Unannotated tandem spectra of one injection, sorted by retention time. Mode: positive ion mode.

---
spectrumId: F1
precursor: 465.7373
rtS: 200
mz: [110.0721, 111.0769, 129.1022, 132.0818, 159.0924, 187.0889, 199.1081, 215.1393, 216.1436, 227.0986, 253.1648, 352.1969, 356.1462, 454.2397]
ab: [385, 269, 279, 215, 312, 213, 261, 1000, 332, 420, 431, 232, 212, 377]

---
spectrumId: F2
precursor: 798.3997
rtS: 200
mz: [187.1069, 209.0954, 230.1106, 268.1616, 297.1489, 298.1420, 315.1638, 355.1962, 383.1935, 466.2292, 467.2279, 483.2566, 484.2414, 594.2914]
ab: [601, 163, 174, 169, 177, 170, 171, 711, 679, 1000, 299, 175, 852, 336]

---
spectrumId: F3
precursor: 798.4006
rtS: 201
mz: [187.1079, 230.1118, 297.1552, 325.1909, 355.1989, 356.2039, 383.1936, 384.1964, 438.2342, 466.2301, 467.2339, 483.2537, 484.2413, 485.2430]
ab: [1000, 349, 260, 211, 603, 249, 579, 252, 249, 945, 503, 271, 605, 219]

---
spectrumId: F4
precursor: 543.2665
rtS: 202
mz: [110.0725, 136.0744, 185.1230, 195.0892, 197.1316, 279.1326, 280.1380, 324.1316, 336.2021, 337.1964, 435.1863, 439.1566, 482.1915, 522.2606]
ab: [526, 172, 95, 111, 99, 1000, 193, 137, 201, 117, 132, 213, 154, 118]

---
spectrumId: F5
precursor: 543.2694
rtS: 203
mz: [101.0689, 110.0721, 195.0869, 229.1514, 233.1342, 279.1337, 280.1379, 306.1188, 324.1360, 326.1756, 336.2050, 439.1570, 440.1624, 510.1989]
ab: [125, 523, 172, 194, 148, 1000, 137, 131, 142, 131, 309, 305, 131, 211]

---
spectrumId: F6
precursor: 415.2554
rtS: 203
mz: [110.0709, 120.0806, 129.1038, 141.1023, 146.0533, 159.0946, 173.1273, 185.1643, 201.1243, 215.1396, 216.1411, 225.0952, 413.2258, 415.2539]
ab: [82, 103, 151, 84, 115, 163, 185, 92, 86, 1000, 172, 108, 89, 107]

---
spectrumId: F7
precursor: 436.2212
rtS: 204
mz: [110.0727, 120.0824, 141.1041, 169.0983, 186.0928, 199.1087, 204.1022, 209.1019, 227.1141, 228.1170, 231.1139, 237.1368, 249.1233, 270.1434]
ab: [829, 853, 228, 549, 507, 188, 203, 226, 1000, 213, 540, 209, 403, 206]

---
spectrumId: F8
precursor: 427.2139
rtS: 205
mz: [110.0750, 120.0820, 157.1326, 171.0818, 183.1137, 185.1632, 187.1461, 201.1208, 213.0889, 215.1401, 235.0317, 235.1078, 239.1541, 283.1400]
ab: [198, 276, 183, 206, 204, 168, 297, 239, 176, 1000, 258, 176, 181, 178]

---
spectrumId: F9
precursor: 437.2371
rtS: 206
mz: [102.0586, 110.0729, 120.0818, 121.0879, 169.0987, 171.1098, 186.0910, 204.1018, 209.1048, 227.1146, 231.1151, 249.1244, 268.1687, 437.2370]
ab: [17, 103, 67, 14, 43, 15, 19, 21, 26, 58, 25, 15, 29, 1000]

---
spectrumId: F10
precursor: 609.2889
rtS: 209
mz: [120.0818, 173.1283, 201.1248, 207.1124, 233.1496, 235.1087, 260.0881, 275.1744, 284.1633, 332.1277, 345.1713, 357.1809, 407.1566, 492.2461]
ab: [1000, 595, 559, 467, 246, 236, 416, 236, 308, 281, 457, 312, 242, 314]

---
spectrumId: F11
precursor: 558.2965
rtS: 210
mz: [110.0723, 120.0833, 129.1018, 171.1114, 216.1378, 221.1260, 223.1575, 230.0784, 237.1227, 242.1842, 251.1519, 343.1662, 380.7151, 523.2947]
ab: [1000, 595, 269, 255, 271, 314, 627, 298, 482, 285, 642, 245, 340, 233]

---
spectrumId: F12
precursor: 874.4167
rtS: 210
mz: [187.0718, 213.0875, 284.1250, 286.1417, 343.1261, 355.1612, 383.1894, 401.2025, 402.2065, 438.1982, 456.2095, 502.2509, 757.3367, 874.4155]
ab: [95, 237, 171, 89, 60, 93, 74, 1000, 170, 66, 148, 93, 69, 144]

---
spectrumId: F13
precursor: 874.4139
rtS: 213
mz: [187.0662, 211.0738, 213.0880, 274.1021, 284.1248, 284.1573, 286.1384, 343.1277, 383.1877, 401.2016, 402.2079, 456.2120, 502.2519, 874.4146]
ab: [99, 127, 320, 120, 266, 105, 172, 127, 130, 1000, 282, 218, 266, 214]

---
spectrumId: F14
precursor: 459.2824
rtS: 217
mz: [110.0729, 120.0826, 122.0753, 133.0874, 177.1107, 178.0854, 183.1192, 189.0858, 197.1273, 201.1238, 215.1413, 228.1358, 229.1187, 231.1685]
ab: [344, 370, 267, 1000, 449, 360, 286, 398, 298, 407, 512, 667, 514, 356]

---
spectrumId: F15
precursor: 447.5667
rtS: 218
mz: [110.0715, 113.0467, 120.0819, 129.1037, 130.1050, 143.1211, 156.0143, 157.0644, 171.1151, 183.1198, 187.1097, 201.1269, 214.0920, 366.1648]
ab: [1000, 273, 641, 832, 307, 344, 456, 681, 344, 300, 399, 376, 271, 284]

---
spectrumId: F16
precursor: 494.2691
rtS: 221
mz: [110.0741, 120.0805, 129.1047, 136.0776, 156.0099, 159.1133, 167.1177, 187.1143, 188.0720, 202.1122, 205.0974, 215.1385, 306.1451, 437.2332]
ab: [1000, 607, 322, 222, 219, 316, 249, 367, 754, 264, 240, 499, 528, 280]

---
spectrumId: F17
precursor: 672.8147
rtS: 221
mz: [110.0750, 156.0125, 199.0748, 200.1000, 213.1607, 229.1543, 230.1539, 263.0678, 285.0203, 322.1451, 339.1723, 340.1641, 350.1044, 635.6864]
ab: [253, 237, 162, 192, 189, 1000, 229, 232, 420, 186, 156, 181, 156, 150]

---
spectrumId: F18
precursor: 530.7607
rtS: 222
mz: [110.0731, 120.0821, 121.0849, 183.1131, 195.0880, 201.1247, 225.0982, 228.1390, 229.1208, 235.1100, 263.1044, 264.1080, 282.1204, 338.1859]
ab: [417, 1000, 248, 250, 267, 157, 158, 221, 210, 256, 251, 176, 306, 168]

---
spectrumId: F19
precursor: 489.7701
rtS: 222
mz: [110.0739, 120.0813, 129.1029, 136.0762, 159.1126, 183.1140, 188.0721, 201.1227, 202.0835, 213.0557, 229.1194, 230.0797, 306.1420, 343.1583]
ab: [255, 1000, 484, 173, 165, 210, 392, 382, 169, 170, 221, 262, 210, 158]

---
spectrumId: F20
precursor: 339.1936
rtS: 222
mz: [108.0811, 120.0818, 126.0913, 135.0925, 136.0766, 151.0755, 163.0867, 164.0722, 165.0602, 181.0975, 182.0778, 182.0976, 196.0983, 197.0838]
ab: [104, 76, 105, 109, 219, 199, 136, 125, 81, 357, 133, 88, 1000, 364]

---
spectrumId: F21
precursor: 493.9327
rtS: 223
mz: [110.0715, 120.0824, 129.1028, 136.0782, 137.0285, 156.0128, 159.1116, 173.1300, 188.0709, 205.0995, 215.1405, 257.1402, 306.1415, 450.1767]
ab: [962, 1000, 652, 428, 461, 490, 752, 509, 525, 515, 631, 420, 585, 474]

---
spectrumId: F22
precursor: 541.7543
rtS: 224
mz: [110.0729, 132.1039, 181.1097, 192.0781, 203.1416, 209.1046, 212.1044, 238.1196, 283.1387, 308.1728, 423.2014, 467.1913, 538.2300, 539.2312]
ab: [249, 134, 246, 264, 146, 1000, 367, 289, 148, 248, 124, 132, 507, 159]

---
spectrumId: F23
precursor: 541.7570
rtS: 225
mz: [110.0736, 132.1036, 136.0896, 166.0626, 181.1089, 192.0788, 203.1399, 209.1057, 209.1407, 212.1050, 238.1219, 308.1736, 538.2299, 539.2342]
ab: [281, 140, 156, 152, 336, 338, 139, 1000, 123, 334, 266, 237, 543, 164]

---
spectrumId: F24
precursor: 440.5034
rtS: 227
mz: [110.0740, 129.1057, 131.0841, 136.0869, 157.1350, 164.0701, 173.1294, 192.0784, 209.1061, 215.1403, 229.1585, 266.1611, 316.1582, 337.2059]
ab: [1000, 171, 222, 119, 241, 114, 144, 155, 218, 147, 125, 224, 242, 118]

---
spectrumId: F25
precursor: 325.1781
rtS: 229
mz: [124.0764, 126.0931, 136.0782, 137.0622, 164.0733, 165.0583, 166.0582, 182.0829, 183.0588, 183.0858, 194.1165, 217.1299, 219.1026, 245.1238]
ab: [101, 325, 1000, 258, 802, 248, 51, 546, 56, 45, 51, 45, 56, 42]

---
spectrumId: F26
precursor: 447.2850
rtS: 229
mz: [91.0548, 101.0743, 120.0832, 129.1023, 130.0988, 132.1035, 136.0777, 140.0869, 142.1232, 187.1456, 188.1507, 201.1197, 215.1386, 233.1536]
ab: [97, 119, 146, 126, 97, 173, 280, 86, 120, 1000, 97, 124, 266, 214]

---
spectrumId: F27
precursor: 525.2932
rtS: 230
mz: [110.0735, 120.0827, 129.1033, 181.1095, 185.1668, 187.1110, 209.1044, 215.1400, 249.1251, 285.1364, 312.1924, 322.1945, 346.1632, 525.2938]
ab: [97, 136, 46, 42, 33, 30, 53, 137, 60, 33, 56, 39, 37, 1000]

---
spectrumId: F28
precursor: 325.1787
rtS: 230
mz: [93.0637, 108.0836, 119.0527, 123.0662, 126.0935, 136.0773, 137.0622, 152.1071, 164.0731, 165.0566, 165.0739, 166.0534, 182.0846, 306.1292]
ab: [75, 68, 63, 62, 279, 1000, 259, 65, 633, 228, 128, 73, 371, 70]

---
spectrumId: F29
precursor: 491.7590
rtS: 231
mz: [110.0734, 120.0822, 136.0779, 138.0658, 156.0788, 169.0992, 178.1359, 187.1092, 201.0876, 215.1409, 223.1584, 249.1300, 251.1512, 298.1430]
ab: [391, 242, 156, 86, 110, 116, 175, 1000, 95, 182, 352, 89, 270, 187]

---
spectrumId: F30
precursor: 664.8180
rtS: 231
mz: [120.0817, 141.1073, 169.0983, 189.1250, 211.1235, 219.0803, 229.1568, 230.1622, 247.0776, 286.1787, 292.1820, 340.1569, 387.2320, 622.0280]
ab: [236, 209, 468, 241, 204, 194, 1000, 173, 257, 770, 166, 274, 201, 175]

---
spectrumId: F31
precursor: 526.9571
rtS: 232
mz: [110.0727, 120.0829, 126.0533, 166.0896, 183.1209, 185.1658, 187.1110, 209.1041, 213.1615, 215.1400, 249.1271, 277.1208, 312.1938, 525.2910]
ab: [143, 291, 68, 70, 60, 110, 95, 106, 78, 195, 178, 74, 85, 1000]

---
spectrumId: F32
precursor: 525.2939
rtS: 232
mz: [110.0746, 118.0867, 120.0841, 129.1025, 132.0797, 164.0682, 185.1683, 187.1118, 209.1051, 215.1425, 216.1409, 229.1221, 249.1226, 525.2929]
ab: [90, 110, 118, 107, 101, 91, 115, 138, 158, 255, 106, 98, 88, 1000]

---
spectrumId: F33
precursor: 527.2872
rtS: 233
mz: [110.0723, 120.0821, 136.0787, 166.0870, 169.0988, 181.1098, 186.0909, 187.1095, 209.1029, 215.1411, 249.1249, 253.1239, 322.1915, 525.2955]
ab: [288, 899, 246, 328, 291, 195, 190, 655, 539, 387, 231, 294, 223, 1000]

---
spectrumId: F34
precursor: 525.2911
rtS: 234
mz: [110.0719, 120.0839, 166.0635, 169.0980, 181.1110, 187.1084, 192.0756, 201.0944, 209.1050, 215.1418, 288.1584, 298.1404, 322.1896, 525.2925]
ab: [192, 163, 220, 142, 166, 1000, 197, 103, 733, 123, 118, 226, 339, 559]

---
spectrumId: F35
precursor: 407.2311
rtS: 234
mz: [110.0744, 120.0828, 149.0629, 157.1349, 166.0891, 180.1022, 186.0962, 196.1463, 197.1298, 199.1056, 214.1595, 231.1144, 249.1237, 340.9826]
ab: [206, 1000, 202, 207, 337, 209, 225, 284, 347, 211, 362, 332, 250, 202]

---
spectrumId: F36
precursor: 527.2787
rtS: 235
mz: [110.0735, 120.0833, 166.0637, 169.0985, 181.1104, 187.1102, 188.1126, 192.0792, 209.1055, 210.1079, 251.1498, 298.1439, 322.1895, 445.2203]
ab: [150, 189, 122, 134, 166, 1000, 131, 168, 781, 86, 69, 177, 355, 70]

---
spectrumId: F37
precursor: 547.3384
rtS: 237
mz: [120.0820, 133.0879, 134.0948, 159.0930, 171.0832, 177.1137, 184.0774, 230.1536, 249.1269, 250.1301, 278.1222, 311.0954, 488.7316, 493.1932]
ab: [769, 1000, 249, 276, 229, 321, 271, 254, 313, 259, 234, 239, 274, 234]

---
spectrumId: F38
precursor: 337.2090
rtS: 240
mz: [120.0848, 129.1047, 130.0661, 132.0826, 147.1122, 157.1370, 158.0611, 158.0798, 159.0939, 170.0601, 186.1245, 196.1008, 199.0878, 246.1820]
ab: [387, 1000, 310, 387, 167, 356, 174, 147, 890, 486, 418, 221, 168, 150]

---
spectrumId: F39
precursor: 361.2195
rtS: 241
mz: [106.0520, 120.0826, 129.1036, 130.0673, 152.1466, 172.0784, 175.0909, 197.1686, 200.0736, 234.1294, 286.1562, 311.1406, 314.1526, 356.1653]
ab: [274, 1000, 966, 339, 371, 237, 204, 220, 300, 320, 522, 305, 410, 362]

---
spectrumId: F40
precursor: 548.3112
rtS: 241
mz: [110.0733, 120.0852, 136.0777, 137.0779, 143.1208, 166.0603, 181.0505, 185.1677, 213.1667, 215.1414, 216.1464, 235.1229, 237.1331, 313.1434]
ab: [280, 224, 981, 129, 250, 187, 143, 171, 215, 1000, 131, 146, 139, 128]

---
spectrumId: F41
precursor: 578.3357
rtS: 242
mz: [101.0715, 110.0740, 136.0768, 187.1086, 223.1549, 235.1213, 251.1556, 279.1367, 318.1603, 320.1751, 348.1710, 349.1751, 461.2530, 578.3373]
ab: [217, 640, 295, 237, 237, 241, 272, 214, 246, 540, 1000, 255, 618, 622]

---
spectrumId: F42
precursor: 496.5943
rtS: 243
mz: [110.0722, 120.0825, 129.1029, 136.0764, 137.0690, 143.1201, 159.0805, 194.1182, 201.1273, 209.1043, 215.1386, 221.1332, 229.1569, 337.0675]
ab: [329, 1000, 339, 246, 114, 197, 104, 132, 243, 144, 147, 148, 158, 105]

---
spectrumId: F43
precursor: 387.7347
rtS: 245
mz: [110.0765, 129.1037, 130.0688, 136.0773, 141.1036, 145.0988, 159.0936, 173.0972, 186.1251, 240.1352, 246.1834, 303.2119, 308.1089, 355.1803]
ab: [277, 534, 225, 178, 607, 847, 1000, 178, 337, 178, 271, 225, 163, 177]

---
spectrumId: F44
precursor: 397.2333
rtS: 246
mz: [120.0836, 129.1050, 173.1311, 184.1096, 186.1308, 201.1260, 209.0944, 226.1217, 233.1686, 244.1326, 258.1651, 304.1720, 373.1924, 391.2039]
ab: [317, 697, 1000, 125, 129, 124, 260, 358, 134, 321, 136, 112, 175, 205]

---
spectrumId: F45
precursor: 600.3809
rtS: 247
mz: [120.0810, 143.1221, 144.1221, 171.1158, 172.1185, 228.1390, 242.1530, 270.1837, 299.1769, 313.2307, 341.2240, 370.2512, 398.2443, 412.2651]
ab: [114, 445, 141, 1000, 203, 140, 720, 137, 190, 193, 242, 130, 161, 137]

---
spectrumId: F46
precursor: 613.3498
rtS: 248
mz: [120.0835, 136.0786, 139.1001, 157.1021, 166.0902, 167.0844, 175.1197, 185.0934, 201.1273, 228.1342, 280.1628, 298.1790, 387.2310, 613.3503]
ab: [41, 59, 40, 41, 41, 56, 43, 57, 47, 46, 47, 53, 90, 1000]

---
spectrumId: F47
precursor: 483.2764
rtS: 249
mz: [110.0730, 129.1063, 136.0790, 138.0930, 173.1318, 174.1320, 201.1258, 229.1612, 260.2031, 261.0912, 278.1186, 359.0953, 373.2748, 393.1467]
ab: [221, 231, 304, 238, 1000, 251, 346, 283, 284, 394, 482, 220, 338, 243]

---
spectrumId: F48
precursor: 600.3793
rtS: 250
mz: [129.1056, 143.1190, 171.1144, 187.1118, 203.1436, 223.1486, 228.1403, 229.1544, 242.1553, 313.2249, 340.2114, 359.2347, 398.2383, 511.3333]
ab: [207, 302, 1000, 597, 299, 186, 201, 201, 359, 189, 191, 201, 193, 181]

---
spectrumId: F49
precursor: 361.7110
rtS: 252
mz: [120.0822, 128.1088, 129.1041, 139.0878, 173.1298, 184.1093, 198.1228, 208.1101, 209.0938, 226.1206, 231.1501, 244.1317, 258.1602, 304.1674]
ab: [554, 168, 1000, 85, 574, 170, 91, 59, 352, 333, 118, 222, 86, 91]

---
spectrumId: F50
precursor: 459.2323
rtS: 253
mz: [107.0525, 110.0726, 120.0840, 130.0891, 136.0760, 147.1138, 166.0628, 174.0921, 201.1241, 207.1240, 209.0949, 235.1206, 237.1261, 263.0973]
ab: [241, 769, 707, 206, 1000, 198, 287, 287, 394, 192, 249, 371, 390, 238]

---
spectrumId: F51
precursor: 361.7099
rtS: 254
mz: [120.0816, 128.1080, 129.1035, 139.0881, 173.1298, 174.1321, 184.1085, 201.1234, 209.0939, 226.1195, 227.1253, 244.1308, 258.1618, 304.1702]
ab: [488, 139, 1000, 96, 749, 87, 176, 125, 292, 211, 114, 158, 117, 117]

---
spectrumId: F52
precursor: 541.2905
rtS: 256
mz: [110.0727, 120.0824, 141.1034, 169.0981, 178.1360, 189.1252, 223.1552, 251.1516, 286.1762, 287.1818, 298.1400, 419.2422, 445.2114, 528.2459]
ab: [364, 336, 580, 1000, 244, 226, 999, 964, 661, 172, 291, 156, 158, 167]

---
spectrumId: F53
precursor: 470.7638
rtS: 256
mz: [120.0822, 129.1031, 136.0727, 143.1213, 147.1132, 199.1156, 200.1426, 207.1169, 228.1341, 233.1669, 248.1608, 329.0573, 428.2477, 446.2663]
ab: [1000, 232, 117, 111, 208, 95, 131, 298, 149, 298, 205, 98, 113, 173]

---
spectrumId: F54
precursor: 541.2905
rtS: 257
mz: [110.0728, 120.0817, 141.1026, 169.0979, 170.1034, 178.1345, 223.1566, 231.1130, 251.1510, 252.1538, 286.1766, 298.1409, 445.2025, 528.2463]
ab: [334, 433, 490, 590, 193, 148, 1000, 126, 766, 155, 594, 291, 171, 120]

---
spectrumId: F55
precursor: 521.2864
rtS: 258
mz: [110.0724, 115.0518, 120.0829, 129.1036, 131.0820, 157.0608, 171.1119, 175.0728, 181.1067, 203.0664, 209.1030, 223.1548, 237.1236, 251.1554]
ab: [1000, 293, 894, 639, 265, 838, 284, 418, 310, 281, 504, 258, 263, 264]

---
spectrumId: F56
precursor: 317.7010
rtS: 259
mz: [103.0555, 120.0820, 129.1036, 130.0660, 139.0871, 158.0635, 172.0750, 175.0883, 182.0605, 197.1653, 200.0706, 286.1552, 310.1566, 314.1513]
ab: [353, 693, 1000, 284, 205, 184, 361, 466, 235, 191, 593, 325, 165, 279]

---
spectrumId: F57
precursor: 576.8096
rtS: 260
mz: [110.0720, 120.0822, 141.1031, 169.0980, 181.1084, 189.1241, 192.0769, 209.1040, 210.1076, 286.1768, 287.1789, 298.1393, 322.1880, 323.1917]
ab: [98, 253, 393, 615, 163, 101, 193, 1000, 134, 647, 155, 226, 641, 135]

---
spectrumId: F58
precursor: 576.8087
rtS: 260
mz: [120.0820, 141.1029, 166.0619, 169.0980, 181.1082, 189.1236, 192.0773, 209.1042, 210.1058, 286.1769, 287.1802, 298.1400, 322.1874, 323.1890]
ab: [246, 363, 170, 688, 182, 146, 173, 1000, 120, 551, 106, 231, 643, 121]

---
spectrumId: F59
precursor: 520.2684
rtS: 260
mz: [110.0727, 115.0508, 120.0809, 129.1026, 131.0834, 157.0616, 175.0720, 181.1069, 186.1256, 192.0775, 201.1213, 203.0665, 209.1024, 223.1499]
ab: [739, 266, 641, 505, 496, 1000, 407, 406, 258, 253, 282, 312, 385, 257]

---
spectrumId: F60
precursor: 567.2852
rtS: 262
mz: [110.0717, 120.0787, 136.0755, 159.0934, 166.0582, 185.1317, 188.0705, 195.0847, 235.1186, 243.1359, 265.1176, 302.1491, 340.1956, 350.1838]
ab: [306, 109, 1000, 181, 197, 113, 146, 109, 439, 114, 297, 244, 166, 113]

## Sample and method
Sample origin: Homo sapiens
Instrument: maXis
Study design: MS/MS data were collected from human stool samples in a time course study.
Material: stool
Method: maXis instrument, MS/MS
Data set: Human Stool Study from Human Stool
Keywords: Human, Time Course, Stool
MassIVE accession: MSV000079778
